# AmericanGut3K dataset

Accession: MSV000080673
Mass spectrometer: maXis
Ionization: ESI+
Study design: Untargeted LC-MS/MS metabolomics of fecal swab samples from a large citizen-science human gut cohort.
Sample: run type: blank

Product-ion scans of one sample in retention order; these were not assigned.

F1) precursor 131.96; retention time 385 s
86.10 : 20%;
90.90 : 63%;
100.94 : 10%;
108.90 : 5%;
113.97 : 14%;
115.97 : 7%;
118.91 : 14%;
119.37 : 5%;
121.97 : 97%;
122.97 : 6%;
126.93 : 9%;
127.00 : 8%;
131.93 : 63%;
131.96 : 100%

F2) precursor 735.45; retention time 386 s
87.04 : 12%;
116.10 : 7%;
151.02 : 9%;
189.16 : 7%;
228.93 : 7%;
242.07 : 8%;
249.05 : 10%;
380.03 : 8%;
403.97 : 7%;
427.16 : 7%;
503.25 : 8%;
513.13 : 7%;
546.10 : 7%;
576.02 : 9%;
588.01 : 7%;
608.01 : 7%;
689.46 : 15%;
735.45 : 100%

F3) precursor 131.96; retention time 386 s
86.09 : 12%;
90.90 : 42%;
90.95 : 6%;
103.94 : 9%;
106.04 : 7%;
107.95 : 12%;
108.02 : 7%;
108.91 : 20%;
113.96 : 18%;
118.91 : 20%;
121.96 : 100%;
122.02 : 8%;
126.93 : 6%;
131.93 : 55%;
131.96 : 43%;
132.00 : 7%;
132.10 : 6%

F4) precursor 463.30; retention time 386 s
100.12 : 10%;
123.12 : 8%;
160.90 : 8%;
181.03 : 18%;
227.26 : 8%;
242.96 : 9%;
245.00 : 12%;
291.82 : 10%;
299.07 : 8%;
379.94 : 10%;
392.21 : 10%;
394.71 : 10%;
399.97 : 10%;
415.04 : 9%;
426.04 : 11%;
459.18 : 12%;
463.25 : 21%;
463.31 : 100%

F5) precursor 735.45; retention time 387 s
133.09 : 6%;
145.00 : 4%;
164.05 : 5%;
224.91 : 5%;
295.86 : 5%;
359.21 : 5%;
370.04 : 5%;
416.57 : 5%;
423.21 : 5%;
429.31 : 5%;
631.46 : 6%;
657.10 : 7%;
685.06 : 4%;
686.51 : 4%;
689.01 : 5%;
689.46 : 6%;
716.34 : 5%;
735.45 : 100%

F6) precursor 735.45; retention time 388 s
87.04 : 5%;
208.03 : 5%;
245.11 : 6%;
246.86 : 5%;
385.02 : 7%;
389.13 : 5%;
471.67 : 6%;
478.26 : 5%;
559.63 : 5%;
573.37 : 5%;
627.51 : 7%;
674.95 : 5%;
689.45 : 6%;
699.20 : 5%;
731.49 : 6%;
735.38 : 9%;
735.46 : 100%;
735.52 : 9%

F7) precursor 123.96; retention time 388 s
90.95 : 28%;
97.93 : 3%;
99.95 : 51%;
100.95 : 6%;
102.95 : 4%;
107.95 : 3%;
109.94 : 14%;
113.96 : 100%;
114.96 : 4%;
115.88 : 5%;
115.94 : 3%;
117.96 : 16%;
123.96 : 37%;
124.04 : 19%;
124.09 : 10%;
124.17 : 5%

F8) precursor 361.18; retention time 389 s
133.09 : 6%;
142.05 : 5%;
148.09 : 7%;
159.08 : 7%;
190.99 : 6%;
239.03 : 7%;
249.90 : 5%;
251.20 : 6%;
302.40 : 7%;
309.89 : 7%;
318.48 : 6%;
320.84 : 6%;
320.87 : 8%;
341.24 : 7%;
343.22 : 7%;
348.50 : 5%;
361.18 : 100%;
361.26 : 10%

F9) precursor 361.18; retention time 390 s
89.06 : 8%;
111.12 : 5%;
127.07 : 10%;
172.86 : 7%;
190.91 : 7%;
195.12 : 6%;
204.89 : 8%;
232.23 : 7%;
252.91 : 7%;
318.21 : 6%;
335.96 : 7%;
338.11 : 7%;
339.22 : 5%;
341.26 : 5%;
358.96 : 6%;
359.26 : 14%;
361.18 : 100%;
361.24 : 5%

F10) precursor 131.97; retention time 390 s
86.10 : 21%;
90.90 : 73%;
90.95 : 8%;
99.96 : 12%;
112.96 : 8%;
113.96 : 10%;
121.97 : 100%;
131.93 : 86%;
131.96 : 70%;
132.08 : 7%;
132.10 : 32%

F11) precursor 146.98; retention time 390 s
105.95 : 1%;
121.97 : 4%;
122.97 : 4%;
123.93 : 2%;
123.96 : 100%;
124.50 : 2%;
124.97 : 2%;
129.93 : 2%;
131.96 : 6%;
133.96 : 32%;
134.96 : 1%;
136.95 : 1%;
146.98 : 24%

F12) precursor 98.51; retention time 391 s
78.00 : 22%;
78.50 : 3%;
83.00 : 3%;
86.01 : 7%;
87.00 : 100%;
88.01 : 4%;
89.51 : 18%;
90.94 : 5%;
96.01 : 38%;
97.00 : 8%;
98.51 : 46%

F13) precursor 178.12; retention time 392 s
79.00 : 13%;
90.90 : 6%;
91.05 : 13%;
119.05 : 13%;
125.96 : 7%;
128.95 : 8%;
135.94 : 10%;
178.12 : 100%

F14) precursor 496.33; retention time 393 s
157.12 : 5%;
186.12 : 8%;
187.01 : 5%;
269.04 : 6%;
319.98 : 7%;
359.95 : 7%;
436.82 : 6%;
443.02 : 8%;
452.69 : 7%;
460.83 : 6%;
464.47 : 7%;
473.25 : 5%;
486.28 : 5%;
493.33 : 6%;
494.37 : 6%;
495.96 : 6%;
496.25 : 7%;
496.33 : 100%

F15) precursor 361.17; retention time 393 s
107.06 : 10%;
119.02 : 9%;
145.02 : 9%;
152.15 : 9%;
163.15 : 13%;
183.97 : 8%;
192.94 : 7%;
211.94 : 9%;
250.81 : 10%;
261.12 : 11%;
265.25 : 7%;
302.11 : 8%;
321.23 : 9%;
337.08 : 9%;
359.26 : 8%;
360.87 : 9%;
361.18 : 100%;
361.23 : 9%

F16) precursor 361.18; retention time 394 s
133.03 : 12%;
134.03 : 11%;
134.11 : 9%;
163.07 : 11%;
210.96 : 9%;
242.28 : 11%;
263.80 : 11%;
297.85 : 11%;
300.37 : 10%;
332.13 : 11%;
337.81 : 10%;
339.80 : 8%;
341.13 : 10%;
341.26 : 15%;
342.29 : 9%;
343.26 : 16%;
348.00 : 9%;
361.18 : 100%

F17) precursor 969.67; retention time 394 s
131.93 : 10%;
243.02 : 9%;
308.59 : 8%;
345.94 : 10%;
358.76 : 8%;
364.82 : 8%;
441.71 : 10%;
471.20 : 10%;
595.04 : 11%;
603.58 : 7%;
608.70 : 8%;
620.76 : 7%;
707.96 : 9%;
716.34 : 8%;
776.98 : 8%;
782.74 : 11%;
937.98 : 9%;
969.68 : 100%

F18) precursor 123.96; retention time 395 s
88.76 : 13%;
90.95 : 20%;
99.92 : 5%;
99.95 : 42%;
100.95 : 16%;
108.96 : 5%;
113.96 : 100%;
115.96 : 5%;
116.97 : 7%;
117.96 : 6%;
123.96 : 39%;
124.04 : 13%;
124.09 : 49%

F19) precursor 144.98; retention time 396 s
103.95 : 1%;
121.97 : 100%;
131.96 : 40%;
132.96 : 2%;
144.98 : 38%

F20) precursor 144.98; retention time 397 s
121.97 : 100%;
122.97 : 4%;
123.96 : 3%;
131.96 : 52%;
132.96 : 1%;
133.96 : 2%;
144.98 : 50%

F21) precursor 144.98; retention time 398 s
121.97 : 100%;
122.97 : 2%;
123.96 : 3%;
131.96 : 44%;
144.98 : 37%

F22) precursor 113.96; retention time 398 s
74.94 : 1%;
80.99 : 2%;
82.00 : 2%;
90.95 : 54%;
99.00 : 2%;
100.94 : 27%;
101.51 : 2%;
102.01 : 2%;
102.51 : 3%;
102.71 : 2%;
108.01 : 2%;
108.96 : 4%;
112.01 : 2%;
113.96 : 100%;
114.04 : 1%;
114.09 : 2%

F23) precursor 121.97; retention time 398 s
80.93 : 5%;
88.95 : 5%;
90.95 : 18%;
91.12 : 5%;
99.95 : 44%;
102.95 : 5%;
108.96 : 9%;
109.94 : 6%;
111.97 : 8%;
113.96 : 100%;
115.95 : 11%;
117.96 : 7%;
121.97 : 92%;
122.06 : 7%

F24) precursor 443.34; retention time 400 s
117.10 : 8%;
132.96 : 11%;
138.10 : 9%;
159.09 : 7%;
217.05 : 7%;
223.85 : 9%;
228.98 : 7%;
235.95 : 7%;
246.05 : 7%;
267.04 : 7%;
275.86 : 11%;
335.95 : 7%;
356.88 : 7%;
367.78 : 10%;
399.20 : 7%;
441.32 : 19%;
442.96 : 9%;
443.33 : 100%

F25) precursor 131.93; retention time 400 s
86.10 : 5%;
87.10 : 9%;
89.94 : 6%;
90.90 : 41%;
90.94 : 7%;
94.49 : 6%;
108.91 : 7%;
113.96 : 11%;
114.97 : 6%;
121.96 : 100%;
128.93 : 4%;
131.84 : 6%;
131.93 : 43%;
131.96 : 47%;
132.10 : 15%

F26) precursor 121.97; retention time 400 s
88.95 : 6%;
90.95 : 14%;
92.95 : 5%;
96.17 : 6%;
99.95 : 65%;
100.95 : 9%;
102.95 : 6%;
108.96 : 5%;
109.94 : 7%;
111.97 : 10%;
113.92 : 8%;
113.96 : 100%;
115.95 : 5%;
121.97 : 80%

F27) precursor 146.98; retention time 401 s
92.93 : 1%;
121.97 : 7%;
122.96 : 2%;
123.75 : 1%;
123.96 : 100%;
124.96 : 2%;
129.93 : 2%;
131.96 : 4%;
132.97 : 2%;
133.96 : 43%;
134.95 : 1%;
146.98 : 26%;
147.12 : 1%

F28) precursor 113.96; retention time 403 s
81.06 : 1%;
90.95 : 33%;
91.00 : 1%;
91.95 : 1%;
97.06 : 1%;
100.94 : 22%;
103.51 : 1%;
108.96 : 6%;
113.96 : 100%

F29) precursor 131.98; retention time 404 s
86.10 : 17%;
89.96 : 3%;
90.90 : 24%;
91.00 : 3%;
99.12 : 7%;
99.51 : 6%;
100.02 : 3%;
107.94 : 5%;
108.92 : 3%;
109.52 : 6%;
113.96 : 8%;
117.94 : 4%;
118.91 : 8%;
121.97 : 100%;
126.92 : 6%;
131.93 : 35%;
131.96 : 23%;
132.10 : 10%

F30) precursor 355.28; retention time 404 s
97.10 : 5%;
141.96 : 7%;
145.12 : 9%;
148.09 : 8%;
150.13 : 7%;
187.02 : 8%;
213.03 : 6%;
220.88 : 5%;
262.84 : 5%;
263.90 : 6%;
286.78 : 6%;
291.11 : 6%;
313.29 : 22%;
321.21 : 6%;
331.31 : 9%;
332.31 : 14%;
355.20 : 7%;
355.28 : 100%

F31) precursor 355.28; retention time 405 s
75.03 : 4%;
99.06 : 4%;
101.04 : 8%;
113.06 : 6%;
145.10 : 4%;
223.00 : 5%;
223.24 : 7%;
243.05 : 5%;
253.29 : 5%;
266.07 : 6%;
275.80 : 4%;
303.86 : 5%;
307.84 : 5%;
331.31 : 22%;
332.30 : 8%;
332.84 : 4%;
353.22 : 5%;
355.28 : 100%

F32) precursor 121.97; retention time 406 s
90.95 : 11%;
98.94 : 7%;
99.95 : 36%;
109.94 : 16%;
111.97 : 8%;
113.96 : 65%;
115.94 : 10%;
121.97 : 100%

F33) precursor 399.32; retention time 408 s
115.96 : 24%;
129.00 : 4%;
135.97 : 4%;
291.95 : 4%;
293.00 : 5%;
316.98 : 4%;
348.45 : 4%;
351.96 : 6%;
356.99 : 5%;
357.49 : 8%;
365.99 : 4%;
367.00 : 21%;
368.00 : 7%;
374.70 : 4%;
374.84 : 5%;
377.00 : 13%;
397.33 : 6%;
399.31 : 100%

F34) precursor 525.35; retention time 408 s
89.06 : 13%;
186.12 : 21%;
244.17 : 9%;
263.94 : 8%;
283.18 : 8%;
327.20 : 16%;
360.11 : 9%;
378.81 : 9%;
407.17 : 9%;
432.00 : 10%;
444.90 : 10%;
459.96 : 12%;
462.72 : 9%;
472.24 : 10%;
509.34 : 8%;
509.40 : 18%;
518.36 : 12%;
525.36 : 100%

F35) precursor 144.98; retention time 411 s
103.95 : 1%;
121.97 : 100%;
122.96 : 2%;
123.96 : 2%;
131.96 : 40%;
132.96 : 1%;
144.98 : 28%

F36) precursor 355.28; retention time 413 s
95.02 : 4%;
99.06 : 5%;
123.12 : 4%;
166.86 : 6%;
207.06 : 3%;
247.21 : 4%;
263.19 : 3%;
269.44 : 5%;
289.84 : 4%;
313.29 : 13%;
330.89 : 5%;
331.30 : 31%;
331.42 : 3%;
333.37 : 4%;
334.17 : 3%;
353.28 : 4%;
355.21 : 4%;
355.28 : 100%

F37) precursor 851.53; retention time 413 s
115.96 : 8%;
127.08 : 9%;
360.86 : 12%;
407.99 : 8%;
429.53 : 12%;
454.25 : 8%;
522.97 : 7%;
562.79 : 8%;
649.97 : 8%;
651.30 : 8%;
691.60 : 8%;
737.67 : 7%;
753.19 : 8%;
783.99 : 9%;
805.53 : 10%;
806.54 : 16%;
851.46 : 11%;
851.54 : 100%

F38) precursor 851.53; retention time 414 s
87.04 : 11%;
133.09 : 4%;
415.22 : 4%;
433.81 : 5%;
463.25 : 5%;
517.22 : 5%;
524.63 : 5%;
571.32 : 5%;
604.92 : 4%;
733.03 : 6%;
787.95 : 5%;
805.52 : 11%;
808.53 : 5%;
813.34 : 5%;
848.58 : 9%;
848.64 : 4%;
851.46 : 7%;
851.53 : 100%

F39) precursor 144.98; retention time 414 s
103.96 : 1%;
121.97 : 100%;
122.97 : 2%;
123.97 : 1%;
131.96 : 31%;
144.98 : 31%

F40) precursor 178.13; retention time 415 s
91.06 : 4%;
119.05 : 10%;
132.96 : 5%;
134.95 : 6%;
135.93 : 8%;
151.94 : 8%;
155.97 : 6%;
162.91 : 9%;
167.49 : 8%;
178.06 : 5%;
178.12 : 100%

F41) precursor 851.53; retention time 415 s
87.03 : 4%;
87.04 : 12%;
197.40 : 4%;
312.86 : 3%;
397.18 : 4%;
398.29 : 3%;
431.69 : 4%;
477.21 : 4%;
684.99 : 4%;
747.50 : 4%;
805.52 : 8%;
806.53 : 5%;
846.13 : 4%;
847.56 : 7%;
848.59 : 4%;
851.15 : 5%;
851.42 : 4%;
851.54 : 100%

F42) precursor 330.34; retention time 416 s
95.01 : 9%;
166.07 : 6%;
190.87 : 8%;
191.88 : 7%;
217.20 : 7%;
217.88 : 6%;
219.87 : 6%;
246.21 : 5%;
262.90 : 7%;
264.84 : 6%;
286.31 : 6%;
288.90 : 7%;
291.91 : 8%;
294.32 : 7%;
307.86 : 5%;
308.89 : 6%;
312.33 : 6%;
330.34 : 100%

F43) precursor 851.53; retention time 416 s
110.02 : 8%;
162.63 : 9%;
178.16 : 5%;
179.05 : 7%;
189.04 : 6%;
223.05 : 6%;
500.97 : 6%;
591.05 : 7%;
701.47 : 5%;
742.04 : 5%;
763.47 : 6%;
801.49 : 6%;
805.53 : 22%;
807.41 : 7%;
810.13 : 6%;
834.47 : 6%;
848.92 : 6%;
851.53 : 100%

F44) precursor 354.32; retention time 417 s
88.90 : 9%;
95.08 : 11%;
117.07 : 25%;
121.07 : 9%;
125.13 : 8%;
189.17 : 9%;
201.03 : 8%;
221.03 : 10%;
244.83 : 8%;
289.82 : 8%;
313.29 : 34%;
314.29 : 11%;
319.31 : 13%;
331.30 : 100%;
338.34 : 8%;
352.24 : 8%;
352.31 : 11%;
354.32 : 26%

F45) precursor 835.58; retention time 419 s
266.84 : 5%;
326.77 : 5%;
409.06 : 5%;
461.95 : 7%;
471.31 : 6%;
486.02 : 4%;
487.10 : 5%;
541.03 : 7%;
580.36 : 5%;
616.46 : 9%;
629.91 : 7%;
630.57 : 5%;
730.45 : 6%;
833.15 : 5%;
833.62 : 7%;
835.57 : 100%

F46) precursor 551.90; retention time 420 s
81.03 : 44%;
82.07 : 58%;
102.07 : 95%;
117.09 : 100%;
155.01 : 41%;
175.13 : 93%;
176.14 : 36%;
178.13 : 36%;
215.08 : 61%;
242.28 : 51%;
301.18 : 44%;
306.11 : 64%;
388.22 : 39%;
390.25 : 37%;
421.85 : 39%;
456.34 : 56%;
457.97 : 42%;
502.86 : 37%

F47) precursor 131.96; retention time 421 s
86.10 : 12%;
87.10 : 4%;
90.90 : 3%;
90.95 : 6%;
113.96 : 9%;
118.91 : 4%;
121.96 : 100%;
122.01 : 4%;
122.97 : 6%;
127.07 : 4%;
131.93 : 22%;
131.96 : 34%;
132.10 : 16%

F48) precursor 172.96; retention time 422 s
82.13 : 14%;
90.90 : 6%;
92.91 : 15%;
113.94 : 6%;
118.91 : 5%;
131.78 : 5%;
131.93 : 100%;
132.12 : 5%;
132.93 : 14%;
133.93 : 11%;
149.94 : 45%;
156.97 : 9%;
157.02 : 10%;
173.07 : 11%

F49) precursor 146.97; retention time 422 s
105.95 : 1%;
115.03 : 1%;
121.97 : 6%;
122.97 : 3%;
123.72 : 1%;
123.96 : 100%;
124.97 : 1%;
131.96 : 2%;
132.96 : 2%;
133.96 : 33%;
146.98 : 31%

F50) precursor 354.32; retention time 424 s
77.01 : 13%;
86.06 : 10%;
89.04 : 10%;
101.04 : 24%;
127.10 : 13%;
147.08 : 10%;
149.10 : 12%;
159.10 : 11%;
185.16 : 11%;
240.22 : 10%;
273.23 : 11%;
313.29 : 22%;
314.29 : 12%;
320.09 : 11%;
331.30 : 100%;
332.30 : 15%;
338.34 : 10%;
354.32 : 22%

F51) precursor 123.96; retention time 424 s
80.05 : 6%;
90.95 : 15%;
99.95 : 15%;
100.95 : 7%;
105.96 : 6%;
107.95 : 7%;
109.94 : 6%;
113.96 : 82%;
115.95 : 7%;
123.96 : 100%;
124.09 : 65%

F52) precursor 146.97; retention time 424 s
91.18 : 2%;
105.96 : 2%;
122.97 : 2%;
123.96 : 100%;
126.22 : 1%;
130.05 : 1%;
133.96 : 51%;
146.98 : 31%

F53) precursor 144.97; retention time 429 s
121.97 : 100%;
122.97 : 3%;
123.96 : 3%;
131.96 : 38%;
133.96 : 2%;
144.98 : 36%

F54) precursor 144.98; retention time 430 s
121.97 : 100%;
122.97 : 2%;
123.96 : 2%;
131.96 : 44%;
132.96 : 1%;
133.96 : 1%;
144.98 : 45%

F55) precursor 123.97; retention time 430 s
90.95 : 4%;
99.95 : 11%;
100.94 : 6%;
105.93 : 5%;
109.94 : 6%;
113.96 : 24%;
123.92 : 6%;
123.96 : 100%;
124.09 : 19%

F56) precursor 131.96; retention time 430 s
86.10 : 20%;
90.90 : 7%;
90.94 : 8%;
103.95 : 6%;
113.96 : 13%;
121.97 : 100%;
122.96 : 10%;
123.97 : 6%;
131.93 : 12%;
131.96 : 42%;
132.10 : 17%

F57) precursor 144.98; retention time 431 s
121.97 : 100%;
122.97 : 3%;
123.96 : 3%;
131.96 : 44%;
144.98 : 43%

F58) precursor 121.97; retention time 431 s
90.95 : 9%;
97.96 : 7%;
99.95 : 4%;
100.94 : 5%;
109.94 : 4%;
113.96 : 23%;
118.52 : 4%;
121.97 : 100%;
122.10 : 3%

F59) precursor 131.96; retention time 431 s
86.09 : 12%;
90.90 : 24%;
90.95 : 5%;
96.52 : 10%;
98.95 : 7%;
110.95 : 4%;
113.96 : 6%;
119.52 : 10%;
121.97 : 100%;
131.93 : 14%;
131.97 : 6%;
132.10 : 18%

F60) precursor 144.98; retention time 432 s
103.96 : 3%;
121.97 : 100%;
122.97 : 2%;
123.96 : 4%;
131.96 : 43%;
132.96 : 2%;
144.98 : 40%
